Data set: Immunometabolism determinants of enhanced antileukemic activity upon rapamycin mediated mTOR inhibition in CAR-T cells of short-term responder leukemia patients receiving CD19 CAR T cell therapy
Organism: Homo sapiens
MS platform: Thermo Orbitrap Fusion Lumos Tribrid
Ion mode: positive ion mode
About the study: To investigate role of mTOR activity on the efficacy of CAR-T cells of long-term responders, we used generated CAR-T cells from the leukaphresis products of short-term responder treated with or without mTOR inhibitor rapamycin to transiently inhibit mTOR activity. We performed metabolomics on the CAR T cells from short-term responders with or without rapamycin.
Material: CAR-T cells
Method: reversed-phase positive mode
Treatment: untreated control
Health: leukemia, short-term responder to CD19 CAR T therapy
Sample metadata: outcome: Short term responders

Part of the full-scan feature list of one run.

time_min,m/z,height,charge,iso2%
0.06,111.968,1.6e6,-,-
0.06,142.962,1.4e6,1,-
0.06,304.892,1.2e6,-,-
0.06,142.959,1.1e6,1,-
0.06,158.003,9.3e5,-,-
0.06,101.096,6.8e5,-,-
0.06,157.974,5.2e5,-,-
0.06,129.959,4.3e5,-,-
0.06,259.894,3.7e5,-,-
0.06,375.095,3.6e5,-,-
0.06,141.965,2.9e5,-,-
0.07,131.974,1.4e6,-,-
0.07,287.889,1.3e6,1,13
0.07,118.943,7.4e5,-,-
0.07,180.990,6.6e5,-,-
0.07,116.966,6.1e5,-,-
0.07,193.930,5.1e5,-,-
0.07,264.873,3.9e5,-,-
0.07,295.897,3.8e5,1,-
0.07,141.953,3.1e5,-,-
0.08,165.983,8.0e5,-,-
0.08,178.991,3.7e5,-,-
0.09,153.127,1.0e6,-,-
0.09,172.956,6.4e5,-,-
0.10,118.086,1.0e6,-,-
0.10,169.977,9.8e5,-,-
0.10,167.977,9.6e5,-,-
0.11,125.986,6.2e5,-,-
0.11,137.987,5.9e5,-,-
0.11,140.982,3.5e5,-,-
0.11,141.091,3.2e5,-,-
0.12,154.990,1.8e6,1,-
0.13,190.993,5.6e5,-,-
0.13,136.022,3.3e5,-,-
0.14,130.966,1.3e6,1,-
0.16,137.132,5.0e5,-,-
0.17,125.986,7.0e5,-,-
0.17,140.982,3.8e5,-,-
0.18,123.080,5.5e5,-,-
0.19,139.112,3.3e5,-,-
0.20,138.986,4.5e5,-,-
0.27,141.091,4.3e5,-,-
0.27,122.096,4.1e5,-,-
0.29,130.966,1.1e6,-,-
0.29,139.075,3.7e5,-,-
0.32,130.008,3.0e5,-,-
0.33,153.091,3.1e5,-,-
0.34,169.086,7.0e5,-,-
0.35,125.986,8.4e5,-,-
0.35,128.019,3.1e5,-,-
0.37,139.963,4.8e5,-,-
0.37,122.096,4.3e5,-,-
0.41,140.982,3.8e5,-,-
0.43,125.986,8.3e5,-,-
0.45,116.966,6.2e5,-,-
0.45,144.982,5.3e5,-,-
0.48,125.986,8.5e5,-,-
0.49,135.945,4.2e5,-,-
0.51,171.149,3.3e5,-,-
0.52,128.019,3.2e5,-,-
0.54,137.132,4.7e5,-,-
0.54,140.982,3.8e5,-,-
0.55,118.086,1.5e6,-,-
0.55,130.966,1.1e6,1,-
0.55,116.966,6.2e5,-,-
0.55,141.979,3.9e5,-,-
0.55,217.960,3.2e5,-,-
0.56,138.986,4.8e5,-,-
0.59,128.019,3.6e5,-,-
0.61,118.086,1.4e6,1,-
0.61,327.008,5.4e5,1,-
0.62,130.966,1.1e6,-,-
0.63,116.966,6.5e5,-,-
0.64,128.019,3.4e5,-,-
0.65,123.080,5.8e5,-,-
0.65,140.982,3.5e5,-,-
0.67,130.008,3.0e5,-,-
0.69,139.963,4.4e5,-,-
0.70,128.951,1.5e6,-,-
0.72,118.086,1.6e6,-,-
0.72,125.986,9.0e5,-,-
0.72,123.080,6.6e5,-,-
0.72,329.005,5.3e5,-,-
0.72,128.019,4.4e5,-,-
0.72,122.096,4.0e5,-,-
0.72,110.009,3.1e5,-,-
0.74,135.945,9.6e5,-,-
0.74,118.943,5.3e5,-,-
0.76,116.966,9.9e5,-,-
0.78,152.047,5.0e5,-,-
0.79,137.132,5.9e5,-,-
0.79,141.091,4.2e5,-,-
0.81,128.019,5.1e5,-,-
0.83,125.986,8.3e5,-,-
0.83,213.923,3.5e5,-,-
0.84,116.966,1.2e6,-,-
0.84,128.951,1.2e6,-,-
0.84,137.132,6.0e5,-,-
0.84,139.963,4.6e5,-,-
0.84,107.950,4.1e5,-,-
